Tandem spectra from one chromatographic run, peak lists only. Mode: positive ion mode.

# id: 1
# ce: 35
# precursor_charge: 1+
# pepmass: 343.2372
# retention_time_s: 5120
#MZ,Rel. Int.
172.0841,11
186.1612,27
193.0972,11
200.0570,12
205.0952,30
219.0827,10
230.1698,9
233.1949,9
243.1425,39
245.2101,17
272.1675,12
284.2664,100
325.3771,11
326.3746,29
//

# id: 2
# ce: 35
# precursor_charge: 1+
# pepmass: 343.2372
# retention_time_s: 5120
#MZ,Rel. Int.
172.0569,14
186.1020,34
193.1158,13
200.1039,15
205.0958,37
233.0928,11
243.1718,42
244.1329,19
245.1362,19
272.3069,15
284.2163,100
285.3265,32
325.3843,12
326.2831,26
//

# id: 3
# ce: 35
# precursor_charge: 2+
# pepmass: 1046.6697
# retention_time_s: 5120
#MZ,Rel. Int.
375.3513,44
467.4526,42
528.8936,69
533.2014,53
643.7623,66
701.4099,87
735.1896,78
753.8772,52
761.6863,100
814.9921,44
865.5619,56
983.5615,47
994.5864,49
1003.6404,50
//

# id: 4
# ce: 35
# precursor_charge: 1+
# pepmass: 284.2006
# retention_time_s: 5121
#MZ,Rel. Int.
130.0201,13
148.0700,42
160.0273,21
172.0507,37
174.1286,13
185.1023,17
186.1092,100
199.1096,17
200.0569,48
214.1264,25
228.1220,14
242.2290,56
255.1583,16
256.2393,32
//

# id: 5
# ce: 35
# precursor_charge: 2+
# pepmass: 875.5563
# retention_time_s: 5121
#MZ,Rel. Int.
533.4865,16
704.3342,100
//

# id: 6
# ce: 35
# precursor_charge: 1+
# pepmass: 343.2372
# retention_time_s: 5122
#MZ,Rel. Int.
172.0736,13
186.1601,25
193.0931,12
200.0785,15
205.1253,34
228.1618,10
233.1783,10
243.1502,40
244.1991,10
245.1205,19
272.3213,12
284.2304,100
325.3396,12
326.2975,27
//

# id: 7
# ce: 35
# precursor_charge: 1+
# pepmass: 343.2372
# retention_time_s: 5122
#MZ,Rel. Int.
172.0871,16
186.0695,33
193.0779,13
200.1061,17
205.0018,32
219.1011,9
243.1595,45
244.1534,18
245.1476,22
272.2563,15
284.2182,100
285.3127,37
326.3065,33
327.3293,13
//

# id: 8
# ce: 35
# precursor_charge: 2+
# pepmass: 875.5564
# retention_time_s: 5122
#MZ,Rel. Int.
360.5080,7
371.3084,14
533.2620,8
593.5799,8
599.3550,9
615.1878,9
704.4393,100
749.4862,8
759.1163,8
786.8494,8
800.6078,10
823.7297,7
856.5367,42
857.5832,20
//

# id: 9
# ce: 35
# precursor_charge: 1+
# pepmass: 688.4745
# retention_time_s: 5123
#MZ,Rel. Int.
255.3139,13
256.1019,11
447.4541,15
496.4708,23
503.4266,13
557.9379,26
572.4240,15
626.3883,16
627.5620,15
628.5885,21
634.6465,22
653.8463,11
670.2397,100
671.4632,43
//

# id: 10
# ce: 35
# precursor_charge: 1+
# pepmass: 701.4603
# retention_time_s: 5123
#MZ,Rel. Int.
335.3428,8
343.3112,7
383.4001,100
459.3365,19
474.4644,7
491.4519,20
509.4248,58
536.4777,6
571.4012,8
572.2590,8
587.5490,6
601.8778,8
606.4653,6
683.4787,48
//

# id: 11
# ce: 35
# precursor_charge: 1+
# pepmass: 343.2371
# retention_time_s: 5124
#MZ,Rel. Int.
172.0910,17
186.0544,32
193.0584,13
200.0888,20
205.0732,36
219.1843,13
243.1429,45
244.1559,24
245.2029,21
272.2634,14
284.2108,100
285.2291,50
326.2520,33
327.2924,18
//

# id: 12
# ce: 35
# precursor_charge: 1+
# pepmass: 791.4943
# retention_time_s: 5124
#MZ,Rel. Int.
352.1537,17
393.3934,14
541.5428,14
548.2919,38
575.2823,16
578.6797,21
601.3817,26
602.7336,16
614.2986,23
745.5127,19
764.6044,28
768.8239,40
773.4241,100
774.5915,16
//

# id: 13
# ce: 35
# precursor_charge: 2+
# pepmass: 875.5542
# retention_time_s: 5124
#MZ,Rel. Int.
341.2314,11
533.6114,47
553.1387,10
599.6193,12
704.2209,100
709.9202,14
745.4472,32
746.4292,16
757.5905,11
841.3715,16
844.9766,11
851.8234,13
856.5646,18
857.6077,34
//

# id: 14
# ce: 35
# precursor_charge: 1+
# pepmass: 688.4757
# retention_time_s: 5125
#MZ,Rel. Int.
345.0104,20
384.3079,12
432.3109,17
446.3093,15
495.3334,19
496.4354,14
541.4822,16
557.9747,14
624.6691,16
626.0982,26
627.1053,16
634.3946,18
670.2690,100
671.5541,15
//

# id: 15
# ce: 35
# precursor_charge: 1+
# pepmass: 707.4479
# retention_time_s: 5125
#MZ,Rel. Int.
365.2930,62
421.4754,8
471.5261,5
523.4008,4
533.8331,20
534.9049,23
535.7382,100
536.6199,20
591.3350,6
595.5357,4
629.6246,4
647.2548,4
688.9693,21
689.6262,23
//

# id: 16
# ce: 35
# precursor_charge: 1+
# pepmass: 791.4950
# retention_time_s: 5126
#MZ,Rel. Int.
397.3646,11
448.2942,11
449.3314,15
545.5337,12
548.2510,16
549.5012,18
591.8754,17
599.1508,9
614.5286,12
620.4394,15
633.6215,14
733.6419,12
747.8024,16
773.4788,100
//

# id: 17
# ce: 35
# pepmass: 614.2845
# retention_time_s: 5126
#MZ,Rel. Int.
341.2605,18
343.1762,32
353.3915,21
383.3532,18
425.2263,18
442.0283,19
482.4580,16
515.0375,12
528.7110,12
549.9196,12
553.3235,24
569.6589,40
595.5837,100
596.5486,31
//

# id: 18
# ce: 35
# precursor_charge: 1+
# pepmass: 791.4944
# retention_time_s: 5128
#MZ,Rel. Int.
411.1666,16
449.2822,22
477.1648,18
513.3183,14
544.7899,20
549.1607,31
615.6133,14
638.4369,15
730.7058,19
755.3211,14
757.1339,23
773.1341,100
773.9872,34
774.6695,17
//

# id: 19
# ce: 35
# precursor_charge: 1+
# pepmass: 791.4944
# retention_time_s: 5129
#MZ,Rel. Int.
549.5108,56
560.3459,32
601.9727,27
614.4302,64
620.8351,52
645.4426,39
663.5172,31
692.3443,26
718.9509,28
743.1416,30
756.2502,50
768.3961,25
773.4432,29
774.4080,100
//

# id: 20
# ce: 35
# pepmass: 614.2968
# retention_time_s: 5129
#MZ,Rel. Int.
269.2172,31
311.3429,25
339.2311,21
342.7894,24
371.3750,35
431.3776,25
438.7010,23
480.4115,23
540.3527,23
565.3323,29
567.6706,39
582.3852,20
595.5212,83
596.4316,100
//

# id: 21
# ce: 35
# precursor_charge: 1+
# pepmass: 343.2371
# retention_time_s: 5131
#MZ,Rel. Int.
186.1573,17
187.0943,22
201.1234,14
205.1073,19
206.0707,23
243.1604,22
244.1615,42
245.1856,19
246.1488,18
273.2224,15
285.2530,100
286.2698,18
326.3077,14
327.2628,37
//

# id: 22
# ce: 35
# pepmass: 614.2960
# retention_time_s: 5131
#MZ,Rel. Int.
275.0764,11
331.2642,11
343.2944,17
353.3669,11
365.4449,16
382.4067,12
525.6442,13
555.6292,13
556.9946,13
582.7090,21
586.4244,11
595.4947,100
596.5708,22
604.4124,14
//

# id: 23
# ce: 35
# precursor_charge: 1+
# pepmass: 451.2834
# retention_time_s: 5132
#MZ,Rel. Int.
283.1200,11
300.3163,11
321.2441,8
353.2770,11
379.2037,8
380.3114,16
381.3326,47
395.3287,100
402.3216,12
407.3116,9
419.3155,9
420.3645,14
423.3981,15
433.3352,62
//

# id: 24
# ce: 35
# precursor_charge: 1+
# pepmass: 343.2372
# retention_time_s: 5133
#MZ,Rel. Int.
186.0720,16
187.0775,19
205.1072,16
206.1561,23
243.1817,22
244.2017,36
245.1871,16
246.1827,16
273.2439,13
284.2514,14
285.2272,100
286.2426,13
326.3261,12
327.2679,31
//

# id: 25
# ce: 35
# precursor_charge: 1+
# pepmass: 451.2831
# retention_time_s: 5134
#MZ,Rel. Int.
309.0883,10
321.1938,10
353.2179,14
366.4019,11
379.2552,11
380.3202,22
381.2987,54
395.3234,100
402.4260,11
407.3852,10
419.3543,14
420.3690,17
423.4462,22
433.3492,71
//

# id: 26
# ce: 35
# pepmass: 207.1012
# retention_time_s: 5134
#MZ,Rel. Int.
151.1033,5
175.0060,16
176.0396,100
177.0830,16
179.0528,7
192.0546,16
//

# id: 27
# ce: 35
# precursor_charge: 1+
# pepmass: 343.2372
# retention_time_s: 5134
#MZ,Rel. Int.
186.1239,16
187.0729,20
205.0948,15
206.1747,21
242.9999,23
244.1567,39
245.1706,18
246.2329,16
273.2703,11
284.2523,15
285.2579,100
286.3281,15
326.2957,13
327.2715,36
//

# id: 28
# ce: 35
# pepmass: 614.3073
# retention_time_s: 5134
#MZ,Rel. Int.
410.3866,20
437.4850,21
440.3468,21
527.3436,18
541.9346,25
567.5729,37
568.3243,28
577.5513,22
578.3162,20
580.7582,18
586.9717,23
595.5447,100
596.4396,87
597.3577,25
//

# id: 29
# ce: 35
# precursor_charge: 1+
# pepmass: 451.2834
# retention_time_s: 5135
#MZ,Rel. Int.
283.2332,8
300.2937,8
309.1808,9
353.3506,8
366.3744,9
380.3576,17
381.3077,44
395.2567,100
402.2146,13
407.4223,10
419.4902,10
420.3977,10
423.3455,14
433.3823,53
//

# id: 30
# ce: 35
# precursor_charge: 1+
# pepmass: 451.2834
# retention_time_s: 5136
#MZ,Rel. Int.
309.2601,14
321.2249,14
353.3081,14
379.3658,14
381.3630,82
382.3395,29
395.3747,100
396.3501,49
402.3418,15
419.3593,15
420.3232,30
423.3647,24
433.3558,73
434.3645,39
//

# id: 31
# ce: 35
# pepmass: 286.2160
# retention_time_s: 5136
#MZ,Rel. Int.
130.0571,11
187.1160,20
190.1019,5
191.1607,5
202.0720,5
216.1597,50
228.2425,8
230.2124,17
231.2224,12
242.2191,9
244.2923,7
258.2687,100
268.1961,40
284.2215,60
//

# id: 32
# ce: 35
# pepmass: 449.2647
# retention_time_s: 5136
#MZ,Rel. Int.
169.1429,9
245.2182,9
263.2530,7
309.1257,6
337.3004,100
343.3167,12
389.4051,5
391.3247,8
405.3384,4
407.3398,5
417.2443,7
419.3803,11
421.3460,8
431.3462,51
//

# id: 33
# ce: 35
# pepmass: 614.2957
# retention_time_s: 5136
#MZ,Rel. Int.
393.3199,27
483.3723,23
539.5867,33
545.6232,24
549.1116,27
553.2964,34
555.0850,43
567.1605,36
577.8036,24
581.4102,29
595.7693,100
596.5012,73
597.3635,57
605.1302,38
//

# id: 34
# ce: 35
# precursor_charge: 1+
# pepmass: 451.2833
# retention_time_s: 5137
#MZ,Rel. Int.
283.1747,17
353.3028,15
380.3430,22
381.3204,79
382.3277,25
394.4409,15
395.3326,100
396.3609,61
402.3963,14
407.2423,15
420.3787,24
423.4142,25
433.3525,81
434.4258,34
//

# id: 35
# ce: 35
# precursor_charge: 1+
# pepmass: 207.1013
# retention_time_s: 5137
#MZ,Rel. Int.
150.9995,6
175.2069,20
176.0065,100
177.0515,16
179.0173,11
192.0853,17
//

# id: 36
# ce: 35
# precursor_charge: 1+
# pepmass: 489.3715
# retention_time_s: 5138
#MZ,Rel. Int.
245.1029,8
345.3277,13
347.3524,19
349.2425,9
361.3081,18
363.4003,13
401.3719,13
415.3744,11
419.4171,19
433.5136,28
443.4193,9
447.3295,10
461.5164,13
471.4168,100
//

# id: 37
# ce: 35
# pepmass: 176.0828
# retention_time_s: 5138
#MZ,Rel. Int.
161.0026,100
//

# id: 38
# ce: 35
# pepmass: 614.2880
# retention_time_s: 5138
#MZ,Rel. Int.
312.9512,17
343.3333,19
545.4041,24
553.6023,28
554.6984,18
567.1882,57
568.3746,25
570.2181,22
577.4907,25
578.7889,17
581.7833,19
595.4769,70
596.3946,100
597.6320,37
//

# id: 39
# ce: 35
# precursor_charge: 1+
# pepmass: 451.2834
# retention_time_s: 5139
#MZ,Rel. Int.
353.3706,15
379.2530,15
380.3150,26
381.3140,85
382.3652,21
394.7840,26
395.3866,100
396.3658,44
402.3891,14
419.3822,14
420.3808,27
423.4142,25
433.3622,84
434.4633,31
//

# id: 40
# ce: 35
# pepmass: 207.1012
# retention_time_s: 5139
#MZ,Rel. Int.
151.0968,5
175.0161,15
176.0454,100
177.0655,15
179.0808,8
192.0219,16
//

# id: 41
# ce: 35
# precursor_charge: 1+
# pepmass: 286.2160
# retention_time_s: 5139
#MZ,Rel. Int.
130.0244,10
159.0869,5
187.0990,24
191.2066,5
192.2000,4
202.2183,4
216.2124,48
228.2303,7
230.2267,16
242.2981,6
244.3066,6
258.2012,100
268.1942,44
284.2404,58
//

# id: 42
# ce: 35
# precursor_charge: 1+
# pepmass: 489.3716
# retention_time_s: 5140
#MZ,Rel. Int.
307.2119,11
317.3485,11
335.3858,11
343.3091,9
347.3043,21
361.2641,14
401.3694,10
415.3132,13
419.3614,19
433.5115,31
443.3250,12
453.4577,9
461.5421,20
471.3727,100
//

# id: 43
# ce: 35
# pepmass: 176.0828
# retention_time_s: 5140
#MZ,Rel. Int.
160.9982,100
//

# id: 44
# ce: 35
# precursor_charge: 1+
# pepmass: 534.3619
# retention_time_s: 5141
#MZ,Rel. Int.
184.0914,16
343.3625,13
355.1744,33
362.4430,12
407.4309,11
433.3393,71
434.3463,100
488.3909,12
492.3945,13
499.3661,40
503.3938,11
515.4530,22
516.3743,66
517.2662,20
//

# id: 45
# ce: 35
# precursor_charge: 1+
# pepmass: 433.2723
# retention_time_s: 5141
#MZ,Rel. Int.
269.1160,10
283.2101,9
293.1722,14
303.3186,13
304.2526,13
307.2100,21
321.2852,26
335.2278,41
349.3215,10
392.4090,12
402.3459,100
405.4351,11
415.3449,17
418.3666,24
//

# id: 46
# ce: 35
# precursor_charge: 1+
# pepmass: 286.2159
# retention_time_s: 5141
#MZ,Rel. Int.
130.0430,11
187.0464,27
190.1515,7
191.1753,6
192.1727,5
216.1410,54
228.2174,8
230.2435,22
231.2467,18
242.1093,10
244.2397,8
258.3048,100
268.2298,46
284.2249,64
//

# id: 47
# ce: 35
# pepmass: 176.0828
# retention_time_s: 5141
#MZ,Rel. Int.
160.9806,100
//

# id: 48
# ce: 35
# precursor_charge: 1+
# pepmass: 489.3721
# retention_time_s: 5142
#MZ,Rel. Int.
317.2784,11
321.2590,10
345.4029,15
347.2722,20
361.3087,19
363.4009,14
401.4012,10
415.4403,14
419.3682,27
433.4425,35
443.2490,13
461.4496,24
471.3980,100
472.3771,16
//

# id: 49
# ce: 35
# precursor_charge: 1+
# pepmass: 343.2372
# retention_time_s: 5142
#MZ,Rel. Int.
172.0420,13
186.1103,32
193.1090,12
200.1347,17
205.1527,29
233.1868,11
243.1224,38
244.1550,10
245.2203,22
272.3389,14
284.2043,100
298.2874,9
325.3051,14
326.2686,31
//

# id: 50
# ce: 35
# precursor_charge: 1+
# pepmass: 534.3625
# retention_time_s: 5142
#MZ,Rel. Int.
184.1107,11
354.7518,10
355.3851,32
362.6708,15
403.3948,10
433.3453,76
434.4272,100
435.3754,10
436.4117,14
452.4855,11
499.4106,71
505.4837,10
515.5038,29
516.4755,69
//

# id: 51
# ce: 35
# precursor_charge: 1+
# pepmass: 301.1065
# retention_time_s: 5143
#MZ,Rel. Int.
233.0573,100
//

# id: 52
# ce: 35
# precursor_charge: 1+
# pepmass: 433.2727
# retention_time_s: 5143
#MZ,Rel. Int.
269.1620,9
293.1926,10
303.2020,13
304.2274,15
307.2555,17
321.1807,22
335.3118,42
349.3076,11
392.3680,12
401.3133,42
402.2916,100
403.3289,13
405.3196,12
418.3429,19
//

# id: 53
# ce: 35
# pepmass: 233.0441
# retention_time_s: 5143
#MZ,Rel. Int.
172.9396,100
189.0948,4
205.0596,18
217.9785,90
//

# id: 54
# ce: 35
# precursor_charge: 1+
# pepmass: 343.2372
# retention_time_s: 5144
#MZ,Rel. Int.
172.0448,13
186.1059,29
200.1239,16
205.0669,28
219.2169,9
228.2074,9
233.1955,11
243.1263,32
244.1803,12
245.2338,27
272.2152,17
284.2553,100
325.2593,17
326.3367,28
//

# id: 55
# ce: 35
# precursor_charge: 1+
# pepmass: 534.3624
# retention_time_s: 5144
#MZ,Rel. Int.
184.1044,8
336.6773,9
337.4121,11
355.0198,27
433.3409,75
434.3802,100
435.3151,12
436.2331,8
499.2702,55
503.4562,9
506.3948,10
515.6790,24
516.5155,31
525.0114,9
//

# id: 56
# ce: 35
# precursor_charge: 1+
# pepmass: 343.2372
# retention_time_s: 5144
#MZ,Rel. Int.
172.0407,13
186.0286,33
200.0957,15
205.0584,28
228.1644,10
243.1290,45
244.1358,18
245.1332,29
259.0685,10
272.2222,17
284.1925,100
285.2301,28
325.4059,12
326.2706,33
//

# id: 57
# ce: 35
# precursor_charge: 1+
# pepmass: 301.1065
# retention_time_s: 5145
#MZ,Rel. Int.
233.0704,100
//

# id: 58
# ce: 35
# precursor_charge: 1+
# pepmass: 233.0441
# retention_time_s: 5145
#MZ,Rel. Int.
172.9614,100
189.0822,5
205.0409,15
218.0886,85
//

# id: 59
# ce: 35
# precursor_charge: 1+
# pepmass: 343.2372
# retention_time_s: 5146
#MZ,Rel. Int.
172.0908,12
186.0609,28
200.1071,16
205.0804,23
219.2074,11
233.1015,12
243.1355,38
244.1241,10
245.1023,24
272.1627,16
284.2208,100
298.2573,8
325.3284,15
326.2661,29
//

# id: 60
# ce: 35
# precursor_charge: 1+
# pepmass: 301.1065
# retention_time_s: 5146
#MZ,Rel. Int.
233.0233,100
//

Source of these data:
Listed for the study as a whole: Petroselinum crispum, blank sample
Acquired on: LTQ-FT (Thermo Fisher Scientific)
Run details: cultivar: Paramount; treatment: cultivation shelf grown; organism: Petroselinum crispum
Study: LC-MS analysis of parsley
